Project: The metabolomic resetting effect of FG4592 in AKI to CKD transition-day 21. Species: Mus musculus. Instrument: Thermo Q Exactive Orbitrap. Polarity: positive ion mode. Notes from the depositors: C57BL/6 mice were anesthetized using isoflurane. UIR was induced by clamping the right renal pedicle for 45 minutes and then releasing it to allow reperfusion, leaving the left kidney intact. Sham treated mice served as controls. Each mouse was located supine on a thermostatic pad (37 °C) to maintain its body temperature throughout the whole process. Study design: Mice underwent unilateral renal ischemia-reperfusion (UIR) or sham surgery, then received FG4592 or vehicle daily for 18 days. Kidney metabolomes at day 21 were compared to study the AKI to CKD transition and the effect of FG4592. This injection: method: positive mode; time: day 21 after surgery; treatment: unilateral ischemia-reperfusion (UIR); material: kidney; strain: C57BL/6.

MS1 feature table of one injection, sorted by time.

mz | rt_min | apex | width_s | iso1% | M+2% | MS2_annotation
90.5 | 0.52 | 3.5e6 | 4 | - | - |
187.0 | 0.52 | 3.1e6 | 8 | - | - |
279.2 | 0.56 | 1.7e7 | 6 | - | - |
104.1 | 0.56 | 6.8e6 | 10 | - | - |
127.0 | 0.58 | 1.1e7 | 25 | 4 | 21 |
145.0 | 0.58 | 1.1e7 | 26 | 8 | - | C6H9O4+
155.0 | 0.58 | 5.9e6 | 8 | - | - |
110.0 | 0.58 | 5.6e6 | 7 | 10 | 21 |
159.0 | 0.58 | 4.3e6 | 40 | - | - |
170.0 | 0.58 | 4.2e6 | 8 | 5 | 6 |
113.0 | 0.58 | 3.5e6 | 29 | 3 | 6 | C4H5N2O2+
172.0 | 0.58 | 3.3e6 | 10 | 21 | - |
144.1 | 0.58 | 2.9e6 | 13 | 9 | 28 |
130.0 | 0.61 | 7.1e6 | 6 | 12 | - |
200.0 | 0.61 | 2.9e6 | 8 | - | - |
100.1 | 0.63 | 3.5e7 | 10 | 6 | 6 |
149.0 | 0.63 | 2.4e7 | 6 | 1 | 11 |
279.2 | 0.65 | 2.1e7 | 6 | - | - |
279.2 | 0.68 | 2.3e7 | 9 | - | - |
118.1 | 0.68 | 4.4e6 | 25 | - | - |
205.1 | 0.68 | 3.0e6 | 15 | - | - |
149.0 | 0.70 | 2.5e7 | 4 | 1 | 7 |
130.0 | 0.73 | 6.1e6 | 15 | 3 | 14 |
100.1 | 0.77 | 3.7e7 | 10 | 5 | 5 |
205.1 | 0.77 | 2.8e6 | 7 | 13 | 4 |
149.0 | 0.82 | 2.8e7 | 15 | - | - |
279.2 | 0.82 | 2.6e7 | 9 | - | - |
100.1 | 0.87 | 3.7e7 | 8 | - | - |
279.2 | 0.90 | 2.6e7 | 9 | 18 | - |
130.0 | 0.90 | 6.3e6 | 13 | - | - |
324.2 | 0.90 | 4.7e6 | 39 | - | - | C18H30NO4+
205.1 | 0.90 | 3.1e6 | 13 | 14 | 5 |
100.1 | 0.95 | 3.6e7 | 6 | - | - |
149.0 | 0.97 | 2.6e7 | 23 | 10 | 4 |
127.0 | 0.97 | 4.6e6 | 23 | - | - |
100.1 | 0.99 | 3.0e7 | 6 | - | - |
149.0 | 1.02 | 2.4e7 | 6 | - | - |
205.1 | 1.05 | 2.9e6 | 5 | - | - |
130.0 | 1.07 | 5.1e6 | 8 | - | - |
114.0 | 1.09 | 3.6e6 | 46 | - | - |
183.0 | 1.09 | 2.8e6 | 26 | - | - |
279.2 | 1.12 | 2.5e7 | 13 | - | - |
100.1 | 1.14 | 3.5e7 | 8 | 6 | 16 |
118.1 | 1.14 | 3.4e6 | 7 | 16 | 12 |
151.0 | 1.16 | 4.3e7 | 5 | 7 | 21 |
128.0 | 1.16 | 4.1e7 | 5 | 1 | 22 |
146.2 | 1.16 | 5.9e6 | 8 | 9 | 27 | spermidine, C7H19N3 [M+H]+
151.0 | 1.18 | 6.5e7 | 4 | 4 | 14 |
128.0 | 1.18 | 6.2e7 | 10 | 1 | 15 |
123.0 | 1.18 | 1.7e7 | 6 | 3 | 15 |
90.5 | 1.18 | 1.6e7 | 4 | - | - |
110.0 | 1.18 | 1.5e7 | 6 | 14 | 15 |
94.0 | 1.18 | 1.5e7 | 4 | 2 | - |
126.0 | 1.18 | 1.5e7 | 6 | 10 | 22 |
146.0 | 1.18 | 1.2e7 | 6 | 4 | 13 |
144.0 | 1.18 | 1.1e7 | 6 | 4 | 3 |
82.5 | 1.18 | 1.1e7 | 6 | - | - |
100.0 | 1.18 | 1.0e7 | 6 | 10 | 13 |
167.0 | 1.18 | 9.4e6 | 6 | 5 | - |
169.0 | 1.18 | 8.8e6 | 6 | - | - |
99.5 | 1.18 | 8.2e6 | 6 | - | - |
129.0 | 1.18 | 7.9e6 | 6 | 16 | - |
152.0 | 1.18 | 7.6e6 | 6 | 8 | 8 |
141.1 | 1.18 | 6.0e6 | 6 | 12 | 13 |
105.0 | 1.18 | 4.8e6 | 6 | 14 | - |
111.0 | 1.18 | 4.5e6 | 6 | 7 | - |
118.0 | 1.18 | 3.5e6 | 6 | 15 | 12 |
82.0 | 1.18 | 2.9e6 | 6 | - | - |
128.0 | 1.21 | 3.8e7 | 4 | 4 | 24 |
100.1 | 1.23 | 3.3e7 | 6 | 6 | 17 |
118.1 | 1.26 | 3.6e6 | 9 | - | - |
130.1 | 1.28 | 5.2e7 | 4 | - | - |
100.1 | 1.28 | 3.0e7 | 6 | 7 | - |
133.1 | 1.28 | 7.3e6 | 4 | - | - |
116.1 | 1.28 | 4.8e6 | 6 | 6 | - |
147.1 | 1.30 | 2.9e7 | 4 | 7 | - |
130.1 | 1.30 | 1.7e7 | 7 | - | - |
122.9 | 1.30 | 8.7e6 | 6 | 9 | - |
191.1 | 1.30 | 5.4e6 | 4 | - | - |
207.1 | 1.30 | 5.2e6 | 6 | 21 | 13 |
169.1 | 1.30 | 4.4e6 | 6 | 5 | - |
122.1 | 1.30 | 3.3e6 | 7 | 11 | 24 |
168.1 | 1.30 | 3.2e6 | 4 | 9 | 7 |
258.9 | 1.33 | 2.0e7 | 6 | 2 | 13 |
317.1 | 1.33 | 1.7e7 | 6 | 18 | 5 |
274.9 | 1.33 | 1.5e7 | 4 | 1 | 20 |
301.1 | 1.33 | 1.3e7 | 7 | 18 | - |
227.0 | 1.33 | 7.0e6 | 6 | - | - |
190.9 | 1.33 | 6.8e6 | 7 | - | - |
91.0 | 1.33 | 5.3e6 | 6 | - | - |
189.2 | 1.33 | 4.7e6 | 4 | - | - |
124.9 | 1.33 | 4.3e6 | 6 | - | - |
326.9 | 1.33 | 4.0e6 | 7 | - | - |
130.1 | 1.33 | 3.7e6 | 4 | - | - |
174.9 | 1.33 | 3.7e6 | 4 | - | - |
107.0 | 1.33 | 3.6e6 | 9 | - | - |
206.9 | 1.33 | 3.2e6 | 4 | - | - |
156.1 | 1.35 | 9.9e6 | 8 | 6 | 7 | C6H10N3O2+
120.1 | 1.35 | 6.6e6 | 7 | - | - |
213.1 | 1.35 | 6.3e6 | 6 | - | - |
235.1 | 1.35 | 5.0e6 | 8 | - | - | C6H13KN4NaO2+
189.2 | 1.35 | 3.6e6 | 4 | - | - |
102.1 | 1.38 | 2.1e7 | 4 | - | - |
243.1 | 1.38 | 9.9e6 | 5 | 8 | 13 | C6H16N2O6P+
301.1 | 1.38 | 5.8e6 | 4 | - | - |
142.0 | 1.38 | 3.9e6 | 7 | - | - |
104.1 | 1.38 | 3.2e6 | 4 | - | - |
262.1 | 1.38 | 3.0e6 | 8 | 10 | - |
142.0 | 1.40 | 3.1e7 | 4 | 3 | 3 |
175.1 | 1.40 | 3.0e7 | 4 | 16 | 1 |
133.1 | 1.40 | 1.8e7 | 7 | 12 | 6 |
224.1 | 1.40 | 8.4e6 | 5 | 7 | - | C8H18NO6+
206.1 | 1.40 | 3.9e6 | 4 | - | - |
192.1 | 1.40 | 3.3e6 | 6 | - | - |
203.1 | 1.40 | 3.2e6 | 4 | - | - |
88.0 | 1.40 | 3.1e6 | 6 | 5 | - |
146.1 | 1.40 | 2.9e6 | 5 | - | - |
164.0 | 1.40 | 2.8e6 | 5 | - | - |
120.1 | 1.42 | 3.8e7 | 5 | 1 | 3 | C5H14NO2+
130.0 | 1.42 | 3.7e7 | 5 | 16 | 9 |
133.1 | 1.42 | 3.1e7 | 5 | 7 | 9 |
90.1 | 1.42 | 1.2e7 | 4 | 4 | - |
220.1 | 1.42 | 9.7e6 | 4 | 10 | 21 | C8H14NO6+
325.1 | 1.42 | 4.1e6 | 5 | - | - |
389.1 | 1.42 | 2.9e6 | 5 | - | - | C12H26N2O10P+
304.1 | 1.42 | 2.8e6 | 7 | - | - |
104.1 | 1.44 | 3.1e8 | 3 | 7 | - |
126.0 | 1.44 | 7.0e7 | 6 | 3 | 5 | C2H7NO3S [M+H]+
185.1 | 1.44 | 1.5e7 | 3 | 12 | 9 |
251.0 | 1.44 | 1.1e7 | 5 | 15 | 12 |
238.1 | 1.44 | 6.1e6 | 6 | - | - | C8H16NO7+
88.0 | 1.44 | 5.8e6 | 6 | 2 | - |
116.0 | 1.44 | 5.8e6 | 6 | - | - |
131.1 | 1.44 | 4.6e6 | 4 | - | - |
265.1 | 1.44 | 4.1e6 | 5 | 11 | - | C12H17N4OS+
184.1 | 1.46 | 2.8e8 | 5 | 0 | 1 |
130.0 | 1.46 | 1.6e8 | 5 | 4 | 9 |
148.1 | 1.46 | 1.1e8 | 5 | 1 | 4 |
147.1 | 1.46 | 8.8e7 | 3 | 7 | 24 | Glutamine, C5H10N2O3 [M+H]+
90.1 | 1.46 | 8.3e7 | 3 | 3 | - |
126.0 | 1.46 | 6.8e7 | 5 | 3 | 5 | C2H7NO3S [M+H]+
134.0 | 1.46 | 5.3e7 | 5 | 5 | - | C4H8NO4+
258.1 | 1.46 | 3.7e7 | 3 | 15 | - | C8H21NO6P+
162.1 | 1.46 | 2.4e7 | 5 | 8 | - | C7H16NO3+
187.1 | 1.46 | 2.2e7 | 7 | 8 | 10 | C8H15N2O3+
279.2 | 1.46 | 2.0e7 | 7 | 18 | - |
220.1 | 1.46 | 1.2e7 | 5 | 9 | 18 | C8H14NO6+
291.1 | 1.46 | 7.2e6 | 7 | - | - | Argininosuccinic acid, C10H18N4O6 [M+H]+
110.0 | 1.46 | 4.9e6 | 5 | - | - |
268.1 | 1.46 | 4.7e6 | 5 | 10 | - | C9H18NO8+
215.1 | 1.46 | 4.4e6 | 7 | 9 | 16 | C5H15N2O5S+
133.1 | 1.46 | 3.1e6 | 5 | - | - |
250.1 | 1.46 | 2.8e6 | 5 | - | - |
120.1 | 1.48 | 6.9e7 | 5 | 4 | 1 | C4H10NO3+
187.1 | 1.48 | 3.7e7 | 4 | 5 | - | C8H15N2O3+
149.1 | 1.48 | 2.7e7 | 6 | 16 | 3 |
100.1 | 1.48 | 2.5e7 | 6 | 6 | - |
102.1 | 1.48 | 2.5e7 | 5 | 4 | 25 |
99.0 | 1.48 | 1.7e7 | 5 | 3 | 8 |
174.1 | 1.48 | 1.7e7 | 5 | 6 | 29 | C8H16NO3+
84.0 | 1.48 | 1.1e7 | 5 | 6 | 11 |
118.1 | 1.48 | 9.8e6 | 5 | - | - |
288.1 | 1.48 | 8.3e6 | 6 | 13 | 2 | C8H18NO8S+
273.1 | 1.48 | 4.6e6 | 6 | - | - | C7H17N2O7S+
159.1 | 1.48 | 4.4e6 | 6 | - | - |
137.1 | 1.48 | 4.0e6 | 3 | - | - | C7H9N2O+
295.1 | 1.48 | 3.9e6 | 5 | - | - | C10H19N2O8+
252.1 | 1.48 | 3.3e6 | 5 | 16 | - |
190.1 | 1.48 | 3.2e6 | 5 | - | - |
162.1 | 1.49 | 2.2e8 | 4 | 0 | - | C7H16NO3+
144.1 | 1.49 | 1.1e8 | 6 | 2 | - | C7H14NO2+
99.0 | 1.49 | 3.3e7 | 5 | 1 | 4 |
163.1 | 1.49 | 1.7e7 | 5 | - | - |
435.1 | 1.49 | 1.1e7 | 4 | 14 | - |
90.1 | 1.49 | 9.8e6 | 4 | - | - |
118.1 | 1.49 | 7.8e6 | 4 | - | - |
270.1 | 1.49 | 7.6e6 | 6 | - | - |
309.1 | 1.49 | 5.4e6 | 5 | 10 | 9 | C11H21N2O8+
234.1 | 1.49 | 4.8e6 | 5 | 11 | - | C9H16NO6+
302.1 | 1.49 | 4.3e6 | 5 | 13 | - | C8H16NO9S+
252.1 | 1.49 | 3.9e6 | 5 | 14 | - | C9H18NO7+
166.1 | 1.49 | 3.5e6 | 4 | - | - |
119.1 | 1.52 | 8.4e6 | 4 | 8 | - |
302.1 | 1.52 | 3.9e6 | 4 | 14 | - | C8H16NO9S+
140.0 | 1.52 | 3.9e6 | 5 | - | - |
261.0 | 1.52 | 3.6e6 | 5 | - | - |
114.1 | 1.52 | 3.3e6 | 4 | 10 | - |
144.1 | 1.54 | 3.2e7 | 4 | 13 | 4 | C7H14NO2+
148.1 | 1.54 | 2.8e7 | 4 | - | - |
127.0 | 1.54 | 4.2e6 | 9 | - | - |
201.0 | 1.54 | 4.1e6 | 7 | 14 | 13 |
114.1 | 1.54 | 3.0e6 | 10 | 11 | - |
140.0 | 1.54 | 2.9e6 | 8 | - | - |
132.1 | 1.57 | 5.1e7 | 8 | 3 | 2 | C4H10N3O2+
113.0 | 1.57 | 1.6e7 | 7 | 9 | 5 |
130.0 | 1.57 | 1.3e7 | 6 | - | - |
310.1 | 1.57 | 1.3e7 | 7 | 11 | - |
292.1 | 1.57 | 3.1e6 | 7 | - | - | C11H18NO8+
116.1 | 1.59 | 2.2e7 | 6 | 7 | 6 | C5H10NO2+
146.1 | 1.59 | 1.9e7 | 7 | 4 | - | C7H16NO2+
